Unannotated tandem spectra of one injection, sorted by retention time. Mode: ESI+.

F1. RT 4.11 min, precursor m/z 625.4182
74.0971	100
185.1595	38
183.1625	24
147.1857	10
75.1002	4
184.1657	3

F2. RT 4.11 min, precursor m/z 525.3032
525.3029	100
217.2741	11
303.3414	4
303.3050	4
191.1318	3
165.9259	2

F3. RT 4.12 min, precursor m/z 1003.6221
183.1625	100
74.0971	66
185.1594	29
403.2914	29
401.2941	24
147.1857	15
292.2280	7
294.2250	6
405.2884	6
303.3198	3
184.1657	2
712.9154	2

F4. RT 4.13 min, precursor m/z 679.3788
132.0553	100
74.0971	63
183.1624	20
134.0522	18
205.1444	18
241.1207	11
96.0786	10
350.1854	9
185.1599	8
352.1831	8
243.1174	5
147.1853	4
303.3142	4
184.1660	2

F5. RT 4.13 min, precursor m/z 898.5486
74.0971	100
185.1594	72
183.1626	71
405.2874	20
147.1855	17
403.2946	16
294.2262	10
184.1656	7
407.2816	5
303.3116	5
303.3437	4
776.3157	3
235.0247	3
599.5059	3

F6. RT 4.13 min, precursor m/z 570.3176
132.0552	100
74.0971	78
134.0522	27
96.0789	15
183.1627	11
205.1439	8
241.1213	5
243.1173	4
147.1851	3
477.0086	3
185.1586	3
222.9635	2

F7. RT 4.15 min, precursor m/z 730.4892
74.0971	100
183.1624	87
185.1594	18
147.1857	13
292.2280	4
403.2905	3
294.2251	2
401.2945	2

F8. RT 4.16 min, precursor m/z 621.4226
74.0971	100
183.1624	56
621.4185	38
185.1594	13
147.1857	10

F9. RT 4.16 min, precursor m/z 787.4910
74.0971	100
183.1623	75
185.1598	54
147.1857	18
403.2937	13
294.2234	6
132.0552	5
405.2884	5
211.0105	5
132.9050	5
419.8219	5
295.7977	5
515.4042	4

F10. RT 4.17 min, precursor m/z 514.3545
74.0971	100
185.1590	17
183.1628	15
147.1856	6
50.0524	2
104.8855	2
57.0707	2
85.1079	2
81.0944	2

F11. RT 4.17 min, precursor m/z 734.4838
74.0971	100
183.1625	51
185.1594	47
147.1857	12
294.2243	4
75.1004	3
184.1660	3

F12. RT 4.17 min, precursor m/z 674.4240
74.0971	100
183.1624	73
185.1596	12
147.1859	12
294.2255	3
292.2283	2
57.0707	2
401.2941	2
403.2892	2
224.0331	2

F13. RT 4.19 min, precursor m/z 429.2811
429.2827	100
387.2355	14
91.0577	7
303.3345	4
167.0554	4
185.1128	3
82.1111	3
136.0487	3
75.0261	3

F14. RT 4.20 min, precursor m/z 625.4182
74.0971	100
185.1594	41
183.1625	26
147.1856	10
75.1002	4
184.1654	2

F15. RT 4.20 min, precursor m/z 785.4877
74.0971	100
183.1626	93
185.1595	35
147.1858	18
403.2929	12
294.2251	5
292.2293	5
401.2921	4
303.3202	4
184.1660	3
454.5058	3
135.0724	3

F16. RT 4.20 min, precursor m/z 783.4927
183.1625	100
74.0971	83
185.1588	19
147.1856	14
401.2946	10
292.2283	8
403.2910	8
218.9662	8
218.9407	3
294.2268	3
562.1122	3
576.5923	2
290.9290	2

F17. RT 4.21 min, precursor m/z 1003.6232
183.1625	100
74.0971	62
403.2905	30
185.1595	27
401.2948	26
147.1855	15
292.2278	7
405.2874	6
294.2254	4
223.9846	3
998.5345	2
936.8779	2

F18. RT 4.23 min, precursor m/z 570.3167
132.0552	100
74.0971	68
134.0520	22
205.1443	11
183.1621	9
96.0785	9
241.1198	5
147.1852	4
243.1178	4
561.3943	3
268.7333	3
405.7608	3
53.0255	3
185.1592	3

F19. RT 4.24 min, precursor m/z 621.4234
74.0971	100
183.1625	49
185.1594	12
147.1857	9

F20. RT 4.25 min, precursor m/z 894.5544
183.1625	100
74.0971	80
185.1594	31
403.2913	23
147.1857	17
401.2946	14
292.2283	7
294.2255	6
405.2873	4
184.1653	4

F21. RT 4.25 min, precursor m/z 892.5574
183.1625	100
74.0971	68
401.2941	23
185.1594	14
403.2909	13
147.1857	12
292.2286	7
294.2262	2

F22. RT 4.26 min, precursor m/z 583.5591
296.2759	100
114.0725	35
57.0706	24
71.0862	21
270.2793	14
583.5568	14
85.1019	12
295.2810	5
88.0762	4
70.0658	3
296.2370	3

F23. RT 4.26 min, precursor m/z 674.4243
74.0971	100
183.1625	83
147.1856	15
185.1594	15
299.1988	2
259.7482	2

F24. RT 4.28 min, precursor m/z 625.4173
74.0971	100
185.1594	39
183.1624	24
147.1858	9
217.7792	6
75.1003	3
70.0657	3

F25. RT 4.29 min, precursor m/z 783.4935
183.1624	100
74.0971	90
147.1858	16
185.1596	15
401.2941	7
403.2919	6
292.2281	5
294.2273	2
453.7471	2
358.3279	2
368.8511	2
227.8762	2
225.2033	2

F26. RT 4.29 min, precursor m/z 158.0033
125.0027	100
97.0081	33
106.9923	27
78.9977	12
148.0186	7
113.0601	5
72.0813	4
130.0654	2
130.0080	2
120.0238	2

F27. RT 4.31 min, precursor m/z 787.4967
74.0971	100
183.1626	78
185.1594	59
147.1856	17
303.3369	9
292.2284	7
403.2888	6
137.9195	5
404.2900	4
97.0889	4
72.0808	4

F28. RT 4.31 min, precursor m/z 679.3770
132.0553	100
74.0971	62
183.1622	21
134.0523	20
205.1441	14
241.1212	12
96.0788	10
350.1869	8
352.1844	8
185.1596	7
147.1851	5
243.1173	5
207.1406	4
220.9140	3

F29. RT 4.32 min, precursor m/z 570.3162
132.0552	100
74.0971	79
134.0524	23
96.0788	12
183.1621	11
205.1442	9
241.1206	8
303.3132	5
243.1175	5
303.3527	4
207.1406	3
340.7195	3
216.1134	2
102.9723	2

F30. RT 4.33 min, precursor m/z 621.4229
74.0971	100
183.1624	53
185.1594	13
147.1858	10

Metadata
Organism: Bacillus subtilis
This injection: treatment: asulam
Study: ChemProp2-Xenobiotic Metabolism
MassIVE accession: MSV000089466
